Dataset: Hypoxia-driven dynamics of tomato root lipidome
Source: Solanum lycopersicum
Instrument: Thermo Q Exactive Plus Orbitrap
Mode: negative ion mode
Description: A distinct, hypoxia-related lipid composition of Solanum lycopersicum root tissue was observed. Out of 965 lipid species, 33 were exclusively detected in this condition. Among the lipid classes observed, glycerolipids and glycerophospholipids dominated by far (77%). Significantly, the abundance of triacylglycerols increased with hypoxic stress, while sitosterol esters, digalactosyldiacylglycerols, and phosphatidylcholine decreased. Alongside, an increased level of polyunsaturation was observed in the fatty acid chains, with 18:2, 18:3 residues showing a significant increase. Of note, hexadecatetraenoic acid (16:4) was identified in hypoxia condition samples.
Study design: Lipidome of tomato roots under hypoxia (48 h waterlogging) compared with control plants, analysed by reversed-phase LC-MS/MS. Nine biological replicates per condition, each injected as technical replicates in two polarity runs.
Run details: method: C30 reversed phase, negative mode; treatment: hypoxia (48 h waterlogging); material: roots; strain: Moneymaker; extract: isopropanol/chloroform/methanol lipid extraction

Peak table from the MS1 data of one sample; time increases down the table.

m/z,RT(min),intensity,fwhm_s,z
113.0232,27.00,2.4e5,5,-
127.0387,27.00,7.9e4,265,-
154.9725,27.05,2.8e5,6,-
195.0243,27.05,1.7e5,7,-
170.8322,27.05,1.6e5,6,-
264.9343,27.05,1.2e5,6,-
129.9745,27.05,9.2e4,8,-
165.8363,27.05,8.8e4,6,-
163.8392,27.05,8.6e4,6,-
172.8290,27.05,7.2e4,6,-
220.8769,27.07,4.3e5,6,-
219.8781,27.07,3.7e5,7,-
216.8790,27.07,3.5e5,6,-
929.7453,27.07,3.0e5,6,1
221.8783,27.07,2.4e5,6,-
218.8773,27.07,2.4e5,6,-
239.0594,27.07,2.4e5,6,-
224.8798,27.07,2.3e5,7,-
190.8875,27.07,1.7e5,8,-
188.8869,27.07,1.3e5,6,-
146.9225,27.07,1.1e5,14,-
165.0399,27.07,1.1e5,6,-
184.8889,27.07,1.1e5,8,-
196.8782,27.07,1.0e5,6,-
168.8352,27.07,8.8e4,7,-
144.0266,27.07,8.7e4,8,-
193.8786,27.07,6.7e4,6,-
243.8533,27.07,6.6e4,7,-
194.8775,27.07,6.3e4,6,-
186.8872,27.07,6.3e4,7,-
190.8795,27.07,6.2e4,7,-
192.8896,27.07,6.2e4,11,-
313.0785,27.10,1.4e5,6,-
285.0652,27.10,5.5e4,5,-
330.8569,27.20,6.6e4,6,-
113.0229,27.24,2.2e5,17,-
239.0594,27.24,1.6e5,6,-
313.0785,27.24,1.1e5,6,1
165.0399,27.24,7.2e4,7,-
943.7606,27.28,2.6e5,5,1
241.8562,27.28,1.2e5,12,-
293.0491,27.28,9.3e4,10,-
234.9235,27.28,8.1e4,23,-
165.8363,27.28,6.1e4,11,-
264.9344,27.28,5.8e4,8,-
280.8982,27.30,3.0e5,8,-
112.9461,27.30,1.5e5,12,-
384.9352,27.30,1.0e5,7,-
146.9225,27.30,9.3e4,11,-
190.8585,27.30,8.2e4,13,-
294.9502,27.32,3.6e5,15,1
146.9647,27.32,1.5e5,10,-
243.9528,27.32,7.4e4,14,-
285.0316,27.32,5.6e4,14,-
146.9224,27.40,5.7e4,3,-
112.9448,27.42,2.0e5,12,-
146.9224,27.44,8.5e4,4,-
134.8934,27.47,4.5e5,9,-
113.0229,27.47,2.3e5,5,-
134.8934,27.51,4.7e5,8,-
113.0233,27.51,1.8e5,5,-
112.9462,27.52,1.3e5,5,-
112.9803,27.55,1.4e5,11,-
146.9222,27.57,7.9e4,7,-
239.0594,27.59,1.3e5,6,-
313.0785,27.59,8.9e4,6,-
165.0398,27.61,6.3e4,6,-
112.9451,27.62,2.2e5,10,-
138.0184,27.62,1.5e5,99,-
146.9223,27.62,7.5e4,27,-
134.8933,27.64,4.3e5,8,-
112.9801,27.65,2.2e5,13,-
280.8982,27.69,3.5e5,17,-
983.7918,27.69,2.7e5,9,1
384.9352,27.69,2.2e5,9,-
293.0491,27.69,9.3e4,7,-
170.9432,27.69,6.2e4,9,-
313.0785,27.72,9.5e4,6,-
144.0266,27.72,9.5e4,8,-
165.8363,27.72,8.7e4,8,-
264.9343,27.72,8.5e4,7,-
250.9645,27.72,6.6e4,15,-
113.0230,27.76,2.1e5,11,-
134.8934,27.82,4.9e5,25,-
150.8884,27.82,6.8e4,27,-
112.9458,27.83,2.1e5,17,-
984.7950,27.87,1.2e5,6,-
739.6976,27.88,4.4e5,6,1
997.8075,27.99,1.2e5,6,1
113.0228,28.03,2.3e5,28,-
112.9803,28.03,2.2e5,29,-
985.8078,28.07,1.4e5,5,1
112.9448,28.09,2.1e5,17,-
753.7130,28.14,4.8e5,7,1
116.9194,28.17,3.1e5,39,-
112.9806,28.17,2.2e5,28,-
113.0239,28.17,1.4e5,9,-
243.9528,28.17,1.2e5,79,-
190.8794,28.17,7.0e4,42,-
219.8781,28.22,3.9e5,70,-
224.8798,28.22,2.2e5,77,-
221.8783,28.22,2.1e5,78,-
189.8882,28.22,6.4e4,67,-
220.8769,28.25,4.2e5,75,-
218.8774,28.25,2.2e5,58,-
190.8875,28.25,2.1e5,34,-
149.9357,28.25,1.6e5,53,-
184.8889,28.25,1.3e5,64,1
187.8879,28.25,1.2e5,46,-
160.8916,28.25,1.1e5,79,-
188.8870,28.25,1.1e5,69,-
250.9646,28.25,7.7e4,88,-
192.8895,28.25,7.3e4,29,-
158.8921,28.25,5.7e4,62,-
280.8982,28.28,3.7e5,87,-
767.7283,28.35,1.5e5,7,1
999.8228,28.35,6.8e4,6,-
250.8470,28.37,5.7e4,138,-
113.0236,28.39,1.8e5,5,-
134.8934,28.54,4.1e5,29,-
112.9801,28.54,2.3e5,26,-
112.9461,28.56,1.8e5,29,-
113.0237,28.56,1.6e5,10,-
781.7443,28.58,1.1e5,7,1
236.9207,28.65,6.6e4,92,-
146.9647,28.68,3.5e5,30,-
241.8562,28.68,2.9e5,83,-
195.0243,28.68,2.5e5,88,1
112.9803,28.68,2.4e5,39,-
165.8363,28.68,2.3e5,17,-
170.8322,28.68,2.0e5,58,-
293.0491,28.68,1.8e5,9,-
170.9432,28.68,1.7e5,19,-
264.9344,28.68,1.7e5,10,-
144.0266,28.68,1.7e5,29,-
190.8585,28.68,1.7e5,89,-
168.8352,28.68,1.7e5,28,-
129.9745,28.68,1.0e5,18,-
175.9803,28.68,7.9e4,158,-
224.9990,28.68,7.0e4,9,-
119.9456,28.68,6.9e4,8,-
194.8774,28.68,6.6e4,66,-
103.9750,28.68,6.4e4,9,-
154.9725,28.70,4.0e5,85,-
113.0226,28.70,2.7e5,10,-
234.9235,28.70,1.8e5,112,-
268.8756,28.70,7.9e4,115,-
193.8786,28.70,7.7e4,80,-
407.1687,28.70,5.9e4,61,-
112.9807,28.73,2.0e5,8,-
397.8887,28.75,8.5e4,135,-
134.8933,28.78,4.1e5,6,-
795.7599,28.81,3.3e5,6,1
163.8392,28.81,2.5e5,18,-
172.8291,28.81,1.2e5,28,1
319.8726,28.83,2.3e5,127,-
243.8533,28.83,1.8e5,56,-
192.8558,28.83,9.6e4,39,-
167.8332,28.83,6.4e4,19,-
316.9474,28.83,5.9e4,21,-
285.0315,28.86,1.5e5,122,1
321.8696,28.86,8.1e4,111,-
228.9822,28.86,5.9e4,236,-
112.9449,28.90,2.0e5,23,-
520.9098,28.93,7.6e4,49,-
227.9814,28.99,2.9e5,427,-
112.9802,28.99,2.3e5,24,-
248.8492,28.99,1.1e5,135,-
443.0618,29.02,5.6e4,64,-
348.8856,29.06,9.4e4,104,-
246.8523,29.06,9.3e4,137,-
113.0219,29.08,1.1e5,7,-
113.0239,29.12,1.5e5,4,-
823.7913,29.18,1.5e5,5,-
455.8475,29.18,6.3e4,99,-
112.9445,29.21,1.5e5,11,-
113.0227,29.24,2.4e5,12,-
112.9804,29.24,2.2e5,32,-
112.9451,29.34,1.9e5,19,-
113.0232,29.51,2.5e5,12,-
196.8538,29.51,7.0e4,113,-
851.8221,29.53,8.7e4,6,-
112.9801,29.60,2.3e5,39,-
138.0184,29.77,1.9e5,149,-
433.3686,29.95,1.0e5,181,-
112.9803,30.00,2.1e5,37,-
211.8455,30.05,1.0e5,129,-
113.0238,30.08,1.7e5,28,-
216.8479,30.10,1.5e5,161,-
117.0179,30.13,8.6e4,787,-
165.0183,30.13,7.5e4,181,-
176.8581,30.16,1.1e5,104,-
214.8509,30.26,4.5e5,164,-
211.8501,30.26,3.5e5,121,-
180.8586,30.26,2.3e5,135,-
112.9456,30.26,2.0e5,35,-
213.8465,30.26,1.6e5,126,-
177.8591,30.26,1.6e5,134,-
178.8581,30.26,1.6e5,132,-
182.8558,30.26,7.6e4,98,-
127.0386,30.26,6.7e4,16,-
193.8540,30.26,6.0e4,91,-
179.8594,30.29,9.7e4,119,-
112.9804,30.32,2.2e5,39,-
179.8395,30.32,1.2e5,90,-
299.9190,30.35,1.6e5,303,-
113.0226,30.37,2.4e5,12,-
174.8600,30.37,1.6e5,138,-
182.8606,30.37,8.9e4,144,-
139.0058,30.37,6.8e4,401,-
214.8458,30.44,3.7e5,157,-
122.0233,30.44,7.7e4,768,-
112.9449,30.47,1.9e5,14,-
181.8366,30.47,1.2e5,106,-
113.0233,30.58,2.3e5,7,-
112.9803,30.61,2.1e5,33,-
160.8408,30.61,6.3e4,43,-
367.9064,30.64,5.6e4,208,-
112.9457,30.68,1.9e5,13,-
193.8148,30.73,9.0e4,85,-
113.0226,30.81,2.3e5,12,-
336.8555,30.84,2.1e5,204,-
119.1064,30.84,1.1e5,245,-
241.7576,30.84,8.7e4,91,-
112.9804,30.86,2.0e5,31,-
273.8272,30.89,2.6e5,137,-
113.0237,30.92,1.7e5,10,-
162.8380,30.92,6.0e4,74,-
319.8170,30.97,2.4e5,114,-
321.8140,30.97,2.4e5,107,-
112.9447,30.97,1.7e5,7,-
323.8111,30.97,8.2e4,100,-
113.0225,31.00,2.2e5,20,-
277.8211,31.04,8.3e4,115,-
284.8670,31.07,3.7e5,598,-
112.9802,31.07,2.3e5,30,-
112.9462,31.07,1.5e5,6,-
335.8560,31.07,1.1e5,180,-
136.8904,31.09,2.5e5,228,-
113.0237,31.09,1.9e5,11,-
121.0281,31.09,1.9e5,806,-
334.8546,31.09,1.5e5,176,-
333.8559,31.09,1.4e5,209,-
330.8569,31.09,1.4e5,181,-
232.9863,31.09,1.3e5,308,-
338.8576,31.09,9.5e4,195,-
252.8769,31.09,5.9e4,321,-
275.8241,31.19,2.3e5,142,-
138.0184,31.30,1.7e5,71,-
332.8548,31.30,8.8e4,160,-
286.8653,31.36,2.3e5,594,-
112.9450,31.36,2.0e5,31,-
112.9802,31.39,2.5e5,21,-
289.8663,31.41,2.4e5,531,-
212.8450,31.41,8.9e4,26,-
112.9802,31.58,2.1e5,33,-
431.0869,31.61,5.7e4,120,-
258.8756,31.64,8.6e4,404,-
288.8649,31.66,4.5e5,470,-
287.8661,31.66,4.1e5,505,-
292.8678,31.66,2.5e5,475,1
113.0227,31.66,2.5e5,20,-
215.0092,31.66,7.7e4,820,-
142.9278,31.74,1.7e5,290,-
112.9457,31.77,2.0e5,13,-
113.0240,31.77,1.5e5,8,-
117.9349,31.86,4.9e5,222,-
113.0227,31.89,2.4e5,16,-
116.9195,31.94,4.9e5,93,-
145.9224,31.94,4.1e5,353,1
112.9448,32.00,1.9e5,23,-
160.8915,32.03,8.5e4,52,-
113.0240,32.05,1.3e5,4,-
112.9802,32.08,2.1e5,29,-
194.0815,32.08,1.8e5,792,-
150.8884,32.08,8.8e4,237,-
113.0226,32.10,2.3e5,8,-
158.9898,32.15,9.3e4,303,-
113.0232,32.22,2.4e5,5,-
103.0386,32.22,2.0e5,479,1
112.9462,32.22,1.9e5,5,-
323.0472,32.24,5.9e4,511,-
112.9804,32.26,2.3e5,40,-
112.9450,32.31,2.2e5,27,-
113.0225,32.41,2.4e5,12,-
212.8451,32.46,6.9e4,23,-
100.9446,32.50,1.2e5,230,-
188.8871,32.50,7.4e4,246,-
113.0240,32.55,1.4e5,7,-
113.0227,32.62,2.3e5,5,-
256.8749,32.70,6.9e4,362,-
112.9802,32.81,2.3e5,42,-
113.0222,32.83,2.0e5,7,-
255.8760,32.83,6.3e4,280,-
134.8934,32.91,4.9e5,22,-
113.0232,32.91,2.7e5,16,-
112.9801,32.91,2.5e5,33,-
112.9460,32.98,2.1e5,10,-
112.9883,33.09,2.4e5,684,-
112.9446,33.14,2.1e5,11,-
368.9614,33.14,6.4e4,227,-
113.0239,33.18,1.8e5,4,-
134.8934,33.31,4.9e5,14,-
138.0184,33.39,1.8e5,251,-
300.0676,33.42,1.1e5,490,-
112.9802,33.56,2.6e5,29,-
158.8920,33.56,5.7e4,20,-
112.9804,33.63,2.3e5,21,-
112.9441,33.67,1.2e5,6,-
113.0229,33.69,2.5e5,25,-
112.9454,33.76,2.2e5,29,-
112.9905,33.76,7.6e4,28,-
113.0237,33.94,1.9e5,11,-
112.9458,33.96,2.1e5,11,-
112.9808,33.97,2.4e5,26,-
112.9447,34.04,1.9e5,9,-
113.0225,34.08,2.5e5,9,-
113.0229,34.18,2.7e5,7,-
112.9800,34.18,2.5e5,36,-
112.9802,34.35,2.3e5,28,-
112.9459,34.35,2.2e5,7,-
112.9448,34.46,2.1e5,6,-
113.0215,34.48,7.6e4,11,-
113.0240,34.54,1.6e5,9,-
112.9805,34.56,2.3e5,29,-
112.9459,34.56,2.1e5,8,-
113.0228,34.63,2.4e5,14,-
112.9800,34.65,2.1e5,15,-
112.9445,34.66,1.9e5,11,-
118.9228,34.70,3.1e5,181,-
112.9463,34.72,1.7e5,4,-
113.0235,34.83,2.7e5,6,-
135.8936,34.83,9.8e4,269,-
112.9808,34.88,1.9e5,10,-
112.9449,34.90,2.1e5,5,-
100.9245,34.90,1.6e5,295,-
112.9803,34.94,2.3e5,24,-
113.0231,35.11,2.6e5,11,-
112.9801,35.11,2.3e5,21,-
101.9323,35.11,1.6e5,94,-
158.9898,35.13,9.7e4,177,-
112.9457,35.22,2.1e5,10,-
113.0225,35.24,2.6e5,12,-
100.9245,35.40,1.8e5,90,-
112.9804,35.52,2.4e5,27,-
113.0228,35.55,2.8e5,32,-
143.0338,35.57,6.8e4,1102,-
112.9802,35.63,2.1e5,20,-
142.9278,35.67,1.8e5,98,-
229.9053,35.78,5.7e4,210,-
112.9449,35.83,2.3e5,39,-
112.9802,35.87,2.5e5,21,-
228.9054,36.11,4.7e5,413,-
112.9801,36.11,2.5e5,25,-
113.0229,36.34,2.7e5,8,-
113.0229,36.43,2.5e5,7,-
134.9205,36.43,5.5e4,15,-
112.9459,36.51,2.2e5,22,-
112.9805,36.53,2.2e5,30,-
119.1064,36.58,1.1e5,378,-
116.9198,36.60,4.3e5,9,-
527.8736,36.60,9.8e4,281,-
133.9224,36.65,2.2e5,246,-
160.8916,36.65,9.4e4,290,-
113.0228,36.76,2.5e5,9,-
213.9101,36.87,2.6e5,635,-
112.9802,36.87,2.4e5,37,-
158.8921,36.87,6.1e4,24,-
150.8885,36.95,1.0e5,308,-
112.9804,37.11,2.3e5,29,-
113.0229,37.13,2.6e5,16,-
112.9446,37.21,2.0e5,13,-
158.9898,37.23,9.9e4,122,-
214.9087,37.23,7.8e4,264,-
210.9158,37.26,1.3e5,309,-
162.0186,37.37,1.0e5,808,-
100.9245,37.39,1.9e5,104,-
145.9225,37.42,4.2e5,128,-
317.0058,37.42,1.9e5,308,-
348.8858,37.42,9.8e4,235,-
459.8864,37.42,9.4e4,183,-
200.8582,37.42,8.2e4,71,-
112.9802,37.45,2.3e5,35,-
116.9198,37.47,4.5e5,9,-
112.9460,37.50,2.1e5,22,-
413.8966,37.50,8.2e4,181,-
113.0220,37.60,1.6e5,9,-
160.8916,37.60,9.5e4,42,-
113.0227,37.69,2.5e5,9,-
138.0185,37.69,1.8e5,84,-
520.9101,37.69,1.5e5,99,-
188.8871,37.69,1.0e5,188,-
384.9354,37.75,4.9e5,408,-
112.9454,37.77,2.2e5,9,-
103.0386,37.77,1.9e5,294,-
157.0496,37.77,8.2e4,523,-
112.9893,37.79,1.8e5,20,-
158.8921,37.84,6.4e4,17,-
113.0228,37.99,2.7e5,13,-
127.0387,37.99,8.1e4,493,-
